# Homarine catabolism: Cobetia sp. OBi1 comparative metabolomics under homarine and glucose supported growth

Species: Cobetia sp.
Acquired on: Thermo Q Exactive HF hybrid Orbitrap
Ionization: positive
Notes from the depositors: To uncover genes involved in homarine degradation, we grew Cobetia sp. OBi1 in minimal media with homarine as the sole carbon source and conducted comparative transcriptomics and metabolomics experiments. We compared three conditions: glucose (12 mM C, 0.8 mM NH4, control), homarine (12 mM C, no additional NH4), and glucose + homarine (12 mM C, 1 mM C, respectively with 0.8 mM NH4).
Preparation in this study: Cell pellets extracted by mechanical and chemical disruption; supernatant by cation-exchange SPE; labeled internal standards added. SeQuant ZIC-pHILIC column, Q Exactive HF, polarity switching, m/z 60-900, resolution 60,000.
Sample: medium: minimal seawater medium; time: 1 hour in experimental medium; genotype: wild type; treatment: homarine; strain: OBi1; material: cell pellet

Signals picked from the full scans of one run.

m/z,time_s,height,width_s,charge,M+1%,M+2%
211.108,154,8.0e3,13,-,-,-
85.068,155,8.0e3,20,-,-,-
183.149,156,9.6e3,52,-,-,-
277.111,156,9.1e3,22,-,-,-
124.112,156,7.7e3,16,-,-,-
139.087,156,7.6e3,20,-,-,-
146.060,157,1.7e4,20,-,-,-
286.117,157,9.9e3,6,-,-,-
136.112,157,9.6e3,36,-,-,-
171.138,157,7.9e3,7,-,-,-
123.100,157,7.8e3,6,-,-,-
188.128,157,7.5e3,10,-,-,-
339.921,159,1.3e4,135,-,-,-
148.073,159,1.2e4,24,-,-,-
123.080,160,1.5e4,8,-,-,-
67.042,160,8.5e3,13,-,-,-
312.910,161,7.7e3,12,-,-,-
121.040,164,1.5e4,9,-,-,-
113.046,164,1.2e4,106,-,-,-
180.102,164,8.5e3,45,-,-,-
302.196,164,8.1e3,12,-,-,-
226.180,164,7.8e3,7,-,-,-
112.062,165,8.4e4,17,-,-,-
96.056,165,3.7e4,18,-,-,-
115.069,165,2.1e4,19,-,-,-
210.058,165,9.9e3,45,-,-,-
287.062,165,8.7e3,30,-,-,-
362.217,165,8.3e3,32,-,-,-
73.065,166,7.6e3,20,-,-,-
265.080,167,1.3e4,38,-,-,-
113.060,167,8.7e3,64,-,-,-
227.062,167,7.6e3,23,-,-,-
398.994,168,6.5e4,241,-,-,-
399.109,168,1.9e4,141,-,-,-
114.066,168,1.0e4,54,-,-,-
122.060,168,9.0e3,56,-,-,-
396.109,168,8.8e3,25,-,-,-
171.186,168,8.8e3,26,-,-,-
164.107,168,7.9e3,12,-,-,-
161.092,169,1.7e4,37,-,-,-
364.233,169,1.0e4,16,-,-,-
443.032,169,9.6e3,82,-,-,-
358.234,169,8.2e3,20,-,-,-
126.128,170,1.1e4,128,-,-,-
245.096,170,8.6e3,37,-,-,-
663.454,170,8.3e3,16,-,-,-
91.055,171,5.4e4,4,-,-,-
150.128,171,5.1e4,5,-,-,-
165.114,171,8.1e3,26,-,-,-
355.102,171,7.9e3,13,-,-,-
239.149,171,7.7e3,28,-,-,-
123.081,172,1.6e4,13,-,-,-
318.191,172,8.0e3,24,-,-,-
130.050,174,7.9e3,15,-,-,-
244.191,174,7.8e3,23,-,-,-
250.094,175,1.8e4,46,-,-,-
144.066,175,1.6e4,39,-,-,-
186.185,175,1.4e4,43,-,-,-
384.146,175,9.3e3,24,-,-,-
188.165,175,9.1e3,5,-,-,-
452.394,175,8.3e3,8,-,-,-
139.098,175,7.8e3,6,-,-,-
304.285,175,7.7e3,23,-,-,-
313.996,176,5.7e4,112,-,-,-
272.970,176,5.2e4,112,-,-,-
123.080,176,1.7e4,7,-,-,-
251.985,176,8.7e3,28,-,-,-
140.986,176,8.2e3,17,-,-,-
228.232,176,7.9e3,34,-,-,-
279.019,177,1.1e4,112,-,-,-
189.020,177,1.1e4,115,-,-,-
100.051,177,1.1e4,59,-,-,-
286.117,177,7.9e3,30,-,-,-
168.096,178,6.4e4,29,-,-,-
170.092,178,5.5e4,41,-,-,-
318.028,178,1.3e4,154,-,-,-
384.358,178,8.5e3,33,-,-,-
699.324,178,8.4e3,15,-,-,-
153.091,178,7.8e3,34,-,-,-
377.005,178,7.5e3,4,-,-,-
335.978,179,2.0e4,103,-,-,-
182.190,179,8.8e3,23,-,-,-
368.098,180,1.4e4,104,-,-,-
174.185,180,8.0e3,17,-,-,-
85.040,181,8.7e3,35,-,-,-
226.180,181,8.2e3,37,-,-,-
218.154,181,7.6e3,19,-,-,-
131.075,182,3.7e4,17,-,-,-
148.097,182,1.4e4,31,-,-,-
526.431,182,8.5e3,17,-,-,-
287.105,183,6.2e4,37,1,11,-
175.039,183,3.6e4,21,-,-,-
400.888,183,1.4e4,106,-,-,-
520.355,183,1.2e4,50,-,-,-
342.203,183,1.0e4,9,-,-,-
185.184,183,9.5e3,41,-,-,-
371.327,183,8.8e3,24,-,-,-
237.946,183,8.5e3,40,-,-,-
552.871,184,9.6e3,48,-,-,-
401.114,184,8.8e3,34,-,-,-
191.013,184,7.8e3,15,-,-,-
150.091,184,7.7e3,6,-,-,-
312.229,185,1.1e4,37,-,-,-
189.123,185,7.6e3,37,-,-,-
164.107,185,7.6e3,8,-,-,-
249.091,186,1.8e4,25,-,-,-
216.066,186,1.3e4,25,-,-,-
211.108,186,8.4e3,33,-,-,-
303.109,186,7.7e3,12,-,-,-
403.121,187,2.6e4,74,-,-,-
291.106,187,1.8e4,53,-,-,-
285.098,187,1.3e4,68,-,-,-
318.191,187,8.5e3,20,-,-,-
394.353,187,7.8e3,25,-,-,-
101.060,188,7.9e3,42,-,-,-
123.081,189,1.9e4,18,-,-,-
294.952,189,1.7e4,107,-,-,-
231.080,189,1.2e4,29,-,-,-
139.988,189,7.5e3,9,-,-,-
299.067,191,1.1e4,33,-,-,-
271.073,191,1.1e4,26,-,-,-
309.116,191,9.1e3,15,-,-,-
359.054,191,7.8e3,8,-,-,-
167.107,191,7.8e3,7,-,-,-
154.123,191,7.5e3,10,-,-,-
67.042,193,8.4e3,25,-,-,-
219.098,194,4.3e4,24,-,-,-
306.191,194,8.7e3,30,-,-,-
215.139,195,1.3e4,48,-,-,-
362.217,195,1.0e4,73,-,-,-
170.078,197,9.1e3,10,-,-,-
114.075,197,9.0e3,13,-,-,-
218.211,197,8.6e3,19,-,-,-
731.541,197,7.7e3,12,-,-,-
188.128,198,1.0e4,69,-,-,-
144.927,198,9.0e3,42,-,-,-
150.027,198,8.6e3,24,-,-,-
245.095,199,8.4e3,11,-,-,-
171.186,199,8.3e3,39,-,-,-
123.080,200,1.4e4,14,-,-,-
150.077,200,8.4e3,11,-,-,-
155.063,201,1.7e4,25,-,-,-
207.018,202,8.8e3,79,-,-,-
67.030,202,7.7e3,7,-,-,-
154.077,203,7.2e4,22,-,-,-
234.134,203,1.1e4,25,-,-,-
215.081,205,9.3e3,32,-,-,-
526.431,205,8.1e3,13,-,-,-
125.079,206,3.7e4,23,-,-,-
168.066,206,2.0e4,23,-,-,-
189.095,206,1.5e4,17,-,-,-
423.183,206,1.0e4,64,-,-,-
236.916,206,7.5e3,10,-,-,-
152.067,207,8.7e3,14,-,-,-
150.055,208,1.0e4,24,-,-,-
173.088,209,1.2e4,16,-,-,-
384.358,209,1.1e4,11,-,-,-
119.061,209,1.0e4,7,-,-,-
290.196,209,8.9e3,8,-,-,-
150.128,209,8.6e3,29,-,-,-
468.389,209,8.4e3,10,-,-,-
96.056,210,4.4e4,14,-,-,-
106.065,210,1.8e4,17,-,-,-
312.040,210,1.8e4,95,-,-,-
123.081,210,1.6e4,15,-,-,-
100.051,210,9.9e3,72,-,-,-
218.211,210,8.1e3,11,-,-,-
164.107,210,8.0e3,8,-,-,-
117.139,210,7.8e3,55,-,-,-
170.100,211,3.4e4,36,-,-,-
120.056,211,2.4e4,8,-,-,-
399.972,211,1.3e4,130,-,-,-
130.065,211,9.3e3,8,-,-,-
227.055,211,9.2e3,12,-,-,-
350.326,211,8.3e3,11,-,-,-
408.368,211,8.2e3,15,-,-,-
251.985,211,7.5e3,15,-,-,-
137.065,212,2.1e4,30,-,-,-
132.056,212,1.5e4,146,-,-,-
316.321,212,1.2e4,13,-,-,-
233.112,212,1.1e4,67,-,-,-
469.938,212,9.6e3,75,-,-,-
396.109,212,8.7e3,30,-,-,-
337.047,212,8.0e3,43,-,-,-
172.091,213,8.8e4,17,-,-,-
154.080,213,6.1e4,17,-,-,-
134.060,213,2.5e4,14,-,-,-
133.063,213,2.0e4,260,-,-,-
475.297,213,1.0e4,125,-,-,-
210.058,213,9.4e3,31,-,-,-
78.956,213,9.3e3,33,-,-,-
165.113,213,8.1e3,19,-,-,-
316.285,213,8.1e3,45,-,-,-
174.107,214,2.1e4,12,-,-,-
253.106,214,1.8e4,24,-,-,-
547.147,214,1.1e4,30,-,-,-
128.143,214,1.1e4,12,-,-,-
251.223,214,9.8e3,43,-,-,-
121.076,214,7.7e3,5,-,-,-
429.016,214,7.5e3,20,-,-,-
139.087,214,7.5e3,11,-,-,-
173.100,215,6.1e4,13,-,-,-
141.047,215,1.2e4,26,-,-,-
271.075,215,9.1e3,9,-,-,-
95.050,215,8.4e3,10,-,-,-
401.114,215,7.9e3,4,-,-,-
218.154,217,9.2e3,34,-,-,-
164.107,217,7.9e3,14,-,-,-
136.112,217,7.6e3,13,-,-,-
160.060,218,2.2e4,29,-,-,-
113.060,218,7.9e3,10,-,-,-
260.150,219,1.1e4,44,-,-,-
312.910,219,8.2e3,11,-,-,-
120.091,219,7.9e3,44,-,-,-
257.094,220,2.3e4,30,-,-,-
288.944,220,1.4e4,109,-,-,-
154.123,220,9.0e3,24,-,-,-
721.506,220,8.9e3,50,-,-,-
90.055,220,8.4e3,86,-,-,-
180.102,220,8.3e3,24,-,-,-
164.136,221,8.5e3,21,-,-,-
182.118,221,8.4e3,56,-,-,-
290.196,221,7.9e3,6,-,-,-
334.161,222,1.4e4,33,-,-,-
123.080,223,1.3e4,27,-,-,-
272.143,224,8.0e3,12,-,-,-
186.076,225,1.2e4,52,-,-,-
272.258,225,1.1e4,115,-,-,-
298.090,225,1.0e4,28,-,-,-
218.211,226,7.8e3,30,-,-,-
140.986,226,7.7e3,26,-,-,-
185.184,227,9.4e3,39,-,-,-
456.883,227,8.4e3,26,-,-,-
138.055,228,3.2e4,37,-,-,-
277.111,228,1.8e4,28,-,-,-
334.222,228,8.6e3,32,-,-,-
438.379,229,1.3e4,70,-,-,-
469.938,229,1.0e4,24,-,-,-
171.186,229,8.9e3,37,-,-,-
474.894,230,9.7e3,104,-,-,-
139.075,231,8.3e3,40,-,-,-
192.052,232,4.1e4,41,-,-,-
258.279,232,1.8e4,26,-,-,-
285.181,232,1.2e4,9,-,-,-
526.431,232,8.9e3,25,-,-,-
121.101,232,7.8e3,48,-,-,-
164.101,233,4.3e4,8,-,-,-
134.027,233,1.8e4,41,-,-,-
180.121,233,1.2e4,6,-,-,-
441.029,233,1.1e4,29,-,-,-
384.358,233,1.0e4,31,-,-,-
139.087,233,8.1e3,18,-,-,-
244.264,234,2.5e4,39,-,-,-
384.403,234,1.2e4,90,-,-,-
408.368,234,8.3e3,12,-,-,-
183.169,234,8.1e3,51,-,-,-
304.175,234,8.0e3,30,-,-,-
172.097,234,7.6e3,18,-,-,-
88.022,235,5.9e4,47,-,-,-
315.301,235,3.1e4,13,-,-,-
193.044,235,2.7e4,44,-,-,-
357.098,235,9.9e3,85,-,-,-
318.191,235,8.9e3,38,-,-,-
257.113,235,8.4e3,19,-,-,-
193.095,235,7.7e3,15,-,-,-
258.170,236,1.8e4,7,-,-,-
235.012,236,1.5e4,33,-,-,-
482.405,236,9.9e3,136,-,-,-
552.871,237,1.0e4,36,-,-,-
100.022,237,9.0e3,21,-,-,-
113.060,237,7.7e3,37,-,-,-
716.521,237,7.7e3,16,-,-,-
185.184,239,7.7e3,22,-,-,-
150.077,240,1.7e4,24,-,-,-
200.237,240,7.7e3,39,-,-,-
405.135,241,1.0e4,18,-,-,-
236.916,241,8.3e3,8,-,-,-
242.100,242,2.6e4,29,-,-,-
78.956,242,7.8e3,14,-,-,-
112.051,244,3.1e4,30,-,-,-
320.207,244,8.5e3,11,-,-,-
226.082,247,1.2e4,14,-,-,-
188.857,247,9.7e3,7,-,-,-
139.018,247,8.6e3,30,-,-,-
172.884,248,2.8e4,8,-,-,-
213.910,248,2.1e4,8,-,-,-
195.959,248,2.0e4,7,-,-,-
123.080,248,1.5e4,33,-,-,-
193.002,249,8.4e3,26,-,-,-
219.035,250,4.6e4,12,-,-,-
202.217,250,1.6e4,35,-,-,-
213.031,250,1.2e4,16,-,-,-
520.355,251,2.7e4,7,-,-,-
168.123,254,9.3e3,75,-,-,-
150.091,256,9.1e3,37,-,-,-
572.026,256,8.8e3,15,-,-,-
164.136,256,8.1e3,11,-,-,-
795.755,257,7.4e4,15,-,-,-
338.342,257,5.7e4,173,-,-,-
112.062,257,5.5e4,32,-,-,-
519.000,257,3.6e4,19,-,-,-
96.056,257,2.8e4,21,-,-,-
120.056,257,1.5e4,18,-,-,-
848.780,257,1.2e4,22,-,-,-
721.506,257,1.1e4,33,-,-,-
887.667,258,3.5e4,11,-,-,-
262.238,258,1.3e4,150,-,-,-
382.150,258,1.2e4,31,-,-,-
126.103,258,1.0e4,17,-,-,-
632.913,258,1.0e4,16,-,-,-
747.683,259,1.6e4,15,-,-,-
123.080,259,1.3e4,15,-,-,-
88.087,260,3.6e4,19,-,-,-
650.816,260,3.4e4,16,-,-,-
60.058,260,2.0e4,14,-,-,-
497.745,260,9.2e3,12,-,-,-
505.877,261,7.3e4,18,-,-,-
179.999,261,6.0e4,13,-,-,-
597.789,261,5.8e4,12,-,-,-
457.806,261,4.7e4,19,-,-,-
377.146,261,4.4e4,31,-,-,-
360.938,261,1.6e4,16,-,-,-
453.847,261,1.0e4,11,-,-,-
260.062,261,9.6e3,11,-,-,-
227.051,261,9.3e3,15,-,-,-
199.144,261,8.7e3,28,-,-,-
120.091,261,8.2e3,15,-,-,-
392.287,261,8.1e3,7,-,-,-
245.026,262,7.2e4,30,-,-,-
703.842,262,1.9e4,20,-,-,-
480.926,262,9.7e3,8,-,-,-
108.058,262,9.6e3,39,-,-,-
136.087,262,8.3e3,12,-,-,-
234.186,262,8.2e3,10,-,-,-
400.244,262,8.2e3,9,-,-,-
140.143,263,1.3e4,216,-,-,-
183.149,263,9.8e3,80,-,-,-
208.955,263,8.2e3,15,-,-,-
339.345,264,1.5e4,93,-,-,-
140.011,264,1.3e4,63,-,-,-
166.080,264,1.1e4,26,-,-,-
65.027,264,1.0e4,21,-,-,-
256.263,264,9.3e3,28,-,-,-
198.097,264,9.0e3,21,-,-,-
139.095,264,8.2e3,33,-,-,-
72.064,264,8.1e3,17,-,-,-
384.156,265,3.5e4,37,-,-,-
93.045,265,1.9e4,23,-,-,-
702.920,265,1.9e4,13,-,-,-
480.882,265,8.7e3,16,-,-,-
239.149,265,7.9e3,9,-,-,-
114.075,266,1.2e4,42,-,-,-
291.272,266,1.1e4,120,-,-,-
117.111,266,9.8e3,145,-,-,-
496.421,266,8.0e3,14,-,-,-
120.102,267,1.3e4,15,-,-,-
141.113,268,7.8e4,11,-,-,-
82.066,268,1.1e4,102,-,-,-
707.905,268,1.1e4,12,-,-,-
83.258,268,7.9e3,7,-,-,-
213.093,268,7.6e3,8,-,-,-
557.982,269,1.5e4,13,-,-,-
133.084,269,1.0e4,10,-,-,-
448.363,269,1.0e4,24,-,-,-
368.097,269,7.9e3,6,-,-,-
232.031,270,2.7e4,28,-,-,-
158.081,270,1.5e4,29,-,-,-
360.181,270,1.3e4,10,-,-,-
182.109,270,1.2e4,10,-,-,-
170.060,271,3.9e4,20,-,-,-
277.199,271,2.7e4,145,-,-,-
128.107,271,1.0e4,99,-,-,-
226.180,271,9.5e3,58,-,-,-
454.070,271,9.3e3,14,-,-,-
210.058,271,9.2e3,19,-,-,-
216.095,271,8.9e3,10,-,-,-
228.232,271,8.8e3,26,-,-,-
175.054,271,7.6e3,12,-,-,-
181.102,272,5.8e4,36,-,-,-
61.040,272,5.8e4,67,-,-,-
171.186,272,1.2e4,11,-,-,-
519.088,272,1.1e4,17,-,-,-
136.112,272,8.5e3,40,-,-,-
290.269,273,6.1e4,307,-,-,-
108.068,273,1.7e4,23,-,-,-
318.300,273,1.7e4,10,-,-,-
150.027,273,1.2e4,57,-,-,-
336.326,273,1.2e4,126,-,-,-
164.136,273,1.1e4,8,-,-,-
182.165,274,7.5e4,179,-,-,-
162.076,274,4.9e4,37,-,-,-
192.069,274,2.8e4,17,-,-,-
161.096,274,1.6e4,281,-,-,-
441.074,274,1.4e4,16,-,-,-
122.060,274,1.0e4,34,-,-,-
182.190,274,9.6e3,36,-,-,-
134.090,275,1.8e4,35,-,-,-
207.124,275,1.7e4,31,-,-,-
104.037,275,1.6e4,72,-,-,-
312.230,275,1.4e4,10,-,-,-
